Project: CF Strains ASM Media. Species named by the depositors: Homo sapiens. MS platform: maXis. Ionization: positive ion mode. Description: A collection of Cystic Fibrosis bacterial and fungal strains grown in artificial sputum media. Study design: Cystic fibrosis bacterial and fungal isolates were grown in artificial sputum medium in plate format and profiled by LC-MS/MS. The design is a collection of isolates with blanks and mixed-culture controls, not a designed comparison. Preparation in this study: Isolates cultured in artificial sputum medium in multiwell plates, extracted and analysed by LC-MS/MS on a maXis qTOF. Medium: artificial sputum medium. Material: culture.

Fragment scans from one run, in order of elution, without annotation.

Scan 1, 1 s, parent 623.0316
STRONG:
455.9872 / 477.9892 / 540.0068 / 558.0225 / 623.0323
MEDIUM:
393.9691 / 413.9763 / 415.9695 / 475.9937 / 541.0076

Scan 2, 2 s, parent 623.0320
STRONG:
413.9734 / 455.9865 / 475.9930 / 477.9889 / 540.0049 / 558.0126 / 623.0314
MEDIUM:
393.9670 / 415.9757 / 541.0096

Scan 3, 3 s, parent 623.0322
STRONG:
475.9921 / 477.9894 / 540.0052 / 558.0166 / 623.0301
MEDIUM:
393.9714 / 413.9780 / 415.9726 / 455.9864 / 456.9960

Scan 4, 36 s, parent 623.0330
STRONG:
393.9720 / 413.9822 / 477.9895 / 540.0061 / 558.0167 / 623.0312
MEDIUM:
415.9760 / 455.9870 / 475.9946 / 541.0097

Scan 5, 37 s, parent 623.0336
STRONG:
393.9711 / 455.9857 / 477.9928 / 540.0072 / 558.0173 / 623.0325
MEDIUM:
331.9568 / 475.9973 / 541.0081 / 559.0179

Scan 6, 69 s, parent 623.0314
STRONG:
393.9676 / 477.9895 / 540.0054 / 558.0157 / 623.0317
MEDIUM:
351.9635 / 413.9756 / 415.9696 / 455.9856 / 475.9919

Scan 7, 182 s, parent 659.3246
STRONG:
217.1172 / 229.1214 / 231.0950 / 298.1378 / 311.1724 / 316.1515 / 329.1816 / 383.2287 / 442.2559 / 659.3203

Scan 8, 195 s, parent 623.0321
STRONG:
540.0053 / 558.0155 / 623.0306
MEDIUM:
351.9576 / 393.9813 / 415.9697 / 455.9828 / 475.9929 / 477.9946 / 541.0057

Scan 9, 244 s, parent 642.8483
STRONG:
152.0301 / 157.1287 / 203.1098 / 227.1806 / 244.1448 / 285.0843 / 350.9231 / 360.2227 / 383.1882 / 618.2606

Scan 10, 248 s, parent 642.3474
STRONG:
77.8926 / 200.1759 / 203.1051 / 300.1525 / 301.1555 / 346.2060 / 376.9063 / 481.7357 / 542.1623 / 547.9137

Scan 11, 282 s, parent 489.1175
STRONG:
247.0481 / 248.0504
MEDIUM:
114.0879 / 216.9172 / 251.1613 / 263.0181 / 267.1203 / 269.0871 / 293.2100 / 296.9423

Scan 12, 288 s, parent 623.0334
STRONG:
477.9895 / 540.0069 / 558.0132 / 623.0345
MEDIUM:
225.0561 / 248.9770 / 269.0353 / 393.9733 / 398.9618 / 413.9796

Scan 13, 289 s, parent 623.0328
STRONG:
415.9712 / 433.9769 / 477.9873 / 540.0071 / 541.0037 / 558.0168 / 623.0331
MEDIUM:
331.9547 / 393.9689 / 475.9949

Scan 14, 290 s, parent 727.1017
STRONG:
247.0480 / 415.0631 / 433.0724 / 434.0777 / 501.0801 / 503.0441 / 505.0387
MEDIUM:
431.0901 / 446.0482 / 504.0450

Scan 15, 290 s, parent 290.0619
STRONG:
159.0675 / 179.0574 / 181.0748 / 200.0731 / 207.0535 / 225.0675 / 253.0416 / 255.0398 / 270.1839 / 271.1859

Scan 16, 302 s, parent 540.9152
STRONG:
152.9990 / 200.9541 / 210.0673 / 352.9486 / 354.9451 / 355.9495 / 379.0343 / 381.0309 / 382.0337 / 540.9142

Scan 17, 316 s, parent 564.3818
STRONG:
130.9981 / 210.0801 / 243.1705 / 266.9198 / 282.2586 / 314.0101 / 349.1639 / 376.9643 / 449.1980 / 564.3768

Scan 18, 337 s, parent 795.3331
STRONG:
409.1614 / 410.1636
MEDIUM:
388.1805 / 411.1665
WEAK:
293.0090 / 410.0607 / 412.1606 / 536.9778 / 540.2621 / 547.8340

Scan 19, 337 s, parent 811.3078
STRONG:
425.1349 / 426.1375 / 427.1376
MEDIUM:
100.9472 / 239.0741 / 262.9592 / 319.0601 / 428.1180 / 609.8710 / 744.3101

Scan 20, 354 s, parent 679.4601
STRONG:
679.4593
MEDIUM:
176.1355 / 185.1222 / 200.1899 / 337.2357 / 359.2198 / 360.2151 / 365.9840 / 410.0168 / 568.1566

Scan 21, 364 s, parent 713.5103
STRONG:
282.2788 / 299.3058 / 300.3085
MEDIUM:
297.2888
WEAK:
154.9140 / 197.0719 / 280.2582 / 283.2842 / 358.0945 / 438.2021

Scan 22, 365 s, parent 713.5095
STRONG:
299.3061 / 300.3069
MEDIUM:
282.2791 / 283.2796 / 297.2878 / 301.3081
WEAK:
298.2928 / 299.0426 / 437.1888 / 438.1983

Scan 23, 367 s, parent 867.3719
STRONG:
453.1677 / 454.1704
MEDIUM:
437.1911 / 455.1716
WEAK:
371.0707 / 401.2052 / 415.2054 / 453.2306 / 456.1742 / 548.6816

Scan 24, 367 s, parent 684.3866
STRONG:
267.1085 / 270.1831 / 271.1862 / 437.1893
MEDIUM:
224.0930 / 268.1129 / 268.1655 / 346.9757 / 426.0128 / 438.1946

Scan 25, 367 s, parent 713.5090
STRONG:
282.2782 / 299.3044 / 300.3088
MEDIUM:
117.0864 / 283.2810
WEAK:
280.2628 / 301.3294 / 437.1937 / 438.1921 / 569.3419

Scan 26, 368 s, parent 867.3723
STRONG:
437.1917 / 453.1679
MEDIUM:
311.2746 / 439.2080 / 454.1692 / 455.0649 / 455.1647 / 532.1160 / 692.8129 / 824.0034

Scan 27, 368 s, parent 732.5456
STRONG:
117.0902 / 175.1334 / 437.1906 / 591.5194 / 592.5367
MEDIUM:
117.9938 / 184.0771 / 279.1612 / 284.2023 / 438.2000

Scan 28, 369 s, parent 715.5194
STRONG:
282.2778 / 299.3051
MEDIUM:
117.0878 / 118.0910 / 175.1292 / 283.2828 / 300.3094 / 331.2075 / 414.1025 / 438.2068

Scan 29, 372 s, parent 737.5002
STRONG:
184.0740 / 323.3039 / 437.1919 / 438.1930 / 737.4996
MEDIUM:
123.1358 / 246.9885 / 307.2724 / 404.2685 / 437.2381

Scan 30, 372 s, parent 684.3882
STRONG:
270.1839 / 272.1985
MEDIUM:
270.2685 / 271.1847 / 272.2337 / 273.2006 / 355.9602
WEAK:
129.0576 / 226.9376 / 623.1030

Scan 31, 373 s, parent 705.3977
STRONG:
437.1935 / 438.1941
MEDIUM:
184.0747 / 185.0723 / 272.1942 / 285.2215 / 403.0184 / 410.0565 / 439.1966 / 667.2465

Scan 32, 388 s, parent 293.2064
STRONG:
107.0468 / 184.0735 / 185.0831
MEDIUM:
89.8610 / 159.0671 / 168.0801 / 193.1068 / 196.0719 / 225.1117 / 269.1000

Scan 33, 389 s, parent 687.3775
STRONG:
335.1549 / 409.1881
MEDIUM:
239.0159 / 257.0424 / 323.1625 / 336.1556 / 353.1616 / 371.3235 / 408.8865 / 410.1935

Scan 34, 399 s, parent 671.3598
STRONG:
315.1040 / 379.2465 / 475.2148 / 671.3593
MEDIUM:
127.0355 / 316.1200 / 329.1539 / 511.0909 / 525.3000 / 528.2068

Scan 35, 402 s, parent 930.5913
STRONG:
313.2715 / 454.2913 / 455.2935
MEDIUM:
393.2383 / 412.1208 / 436.2856 / 437.2869 / 476.2766 / 499.2848 / 926.1550

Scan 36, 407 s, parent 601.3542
STRONG:
211.1251 / 357.1813 / 463.2177 / 601.3564
MEDIUM:
169.0431 / 171.0755 / 337.1072 / 358.1870 / 455.2973 / 456.0153

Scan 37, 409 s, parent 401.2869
STRONG:
296.2924 / 401.2866
MEDIUM:
129.9900 / 205.0542 / 211.0871 / 262.1125 / 288.1909 / 297.2934 / 322.3000 / 352.9483

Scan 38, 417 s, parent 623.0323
STRONG:
327.3344 / 455.9860 / 475.9946 / 477.9898 / 540.0037 / 558.0165 / 623.0305
MEDIUM:
125.9878 / 331.9507 / 351.9626

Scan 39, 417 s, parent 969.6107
STRONG:
673.3720 / 674.3819
MEDIUM:
172.1404 / 359.2782 / 665.4156 / 675.3674 / 675.4028 / 675.4575 / 678.0016 / 695.3671

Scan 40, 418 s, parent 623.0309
STRONG:
327.3364 / 455.9875 / 477.9875 / 540.0073 / 623.0323
MEDIUM:
351.9638 / 393.9730 / 413.9772 / 541.0200 / 558.0189

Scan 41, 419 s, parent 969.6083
STRONG:
673.3744 / 674.3801
MEDIUM:
172.1405 / 199.1620 / 314.0769 / 323.1749 / 381.3112 / 675.3895 / 676.3675 / 696.3652

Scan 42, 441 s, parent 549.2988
STRONG:
104.9916 / 379.1696
MEDIUM:
109.0987 / 118.0865 / 190.1514 / 233.1110 / 291.2254 / 348.2208 / 379.2224 / 380.1686

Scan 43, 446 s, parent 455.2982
STRONG:
153.1254 / 267.1540 / 455.2977
MEDIUM:
125.0316 / 226.1423 / 227.1359 / 247.1485 / 268.1596 / 291.2398 / 437.3181

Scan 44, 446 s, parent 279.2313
STRONG:
149.0225 / 150.0257
MEDIUM:
81.0650 / 93.0338 / 97.0217 / 111.0426 / 122.0303 / 132.0447 / 144.0899 / 225.1271

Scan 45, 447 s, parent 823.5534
STRONG:
455.2953 / 527.3192
MEDIUM:
113.8398 / 184.0754 / 211.2056 / 359.2843 / 444.2702 / 528.3235 / 530.3224 / 737.4941

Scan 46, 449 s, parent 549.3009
STRONG:
379.1693 / 380.1705
MEDIUM:
81.0666 / 149.0124 / 215.0988 / 233.1118 / 262.1478 / 380.2055 / 492.2993 / 549.3024

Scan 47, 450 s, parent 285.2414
STRONG:
147.0653 / 175.0616 / 186.0543 / 188.0693
MEDIUM:
146.0597 / 174.0573 / 176.0669 / 187.0585 / 189.0801 / 200.0689

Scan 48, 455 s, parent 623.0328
STRONG:
455.9884 / 477.9889 / 540.0085 / 558.0170 / 623.0317
MEDIUM:
245.9355 / 353.9589 / 393.9703 / 475.9930 / 541.0151

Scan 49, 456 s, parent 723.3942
STRONG:
184.0716 / 525.2294 / 526.2303 / 553.2516 / 723.3956
MEDIUM:
235.0010 / 251.0607 / 414.3717 / 537.2227 / 667.4892

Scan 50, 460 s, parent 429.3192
STRONG:
429.3208
MEDIUM:
83.0837 / 89.0564 / 107.0879 / 145.0986 / 146.0988 / 282.0485 / 309.2791 / 310.3507 / 333.1097

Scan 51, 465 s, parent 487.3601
STRONG:
487.3608
MEDIUM:
99.0984 / 155.0574 / 172.8820 / 189.1579 / 240.0683 / 376.8989 / 438.0197 / 445.2727 / 472.4185

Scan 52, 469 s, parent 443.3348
STRONG:
440.4091 / 443.3326
MEDIUM:
95.0813 / 119.0847 / 126.0986 / 173.0991 / 211.0929 / 283.2627 / 340.3228 / 441.4065

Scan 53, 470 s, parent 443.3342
STRONG:
443.3334
MEDIUM:
86.0654 / 95.0819 / 96.0903 / 155.0724 / 159.1136 / 180.0993 / 253.1751 / 283.2672 / 340.3202

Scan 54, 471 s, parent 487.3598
STRONG:
487.3606
MEDIUM:
95.0522 / 167.0435 / 201.1166 / 260.1724 / 291.0462 / 295.1095 / 327.0497 / 345.2307 / 383.8855

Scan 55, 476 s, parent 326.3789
STRONG:
159.0672 / 159.0886 / 163.0342 / 172.0746 / 173.0794 / 184.0761 / 185.0820 / 186.2185 / 326.3796
MEDIUM:
130.0616

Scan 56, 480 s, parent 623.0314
STRONG:
393.9683 / 477.9903 / 540.0052 / 558.0186 / 623.0350
MEDIUM:
354.9456 / 415.9780 / 416.9618 / 475.9937 / 602.0178

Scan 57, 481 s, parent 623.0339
STRONG:
393.9746 / 475.9896 / 477.9869 / 540.0074 / 558.0157 / 623.0298
MEDIUM:
415.9741 / 455.9901 / 541.0056 / 621.4648

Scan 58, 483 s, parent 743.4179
STRONG:
184.0774 / 357.1213 / 388.2379 / 409.2919 / 605.5611 / 743.4135
MEDIUM:
164.0104 / 171.1485 / 601.5015 / 603.5193

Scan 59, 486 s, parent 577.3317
STRONG:
104.9908 / 379.1703 / 407.2017
MEDIUM:
233.1113 / 316.2301 / 380.1736 / 381.1740 / 408.2042 / 575.4153 / 577.3277

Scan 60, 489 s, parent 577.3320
STRONG:
379.1691 / 407.2033 / 577.3344
MEDIUM:
139.0779 / 157.1189 / 201.1082 / 217.1460 / 233.1112 / 380.1747 / 408.2021
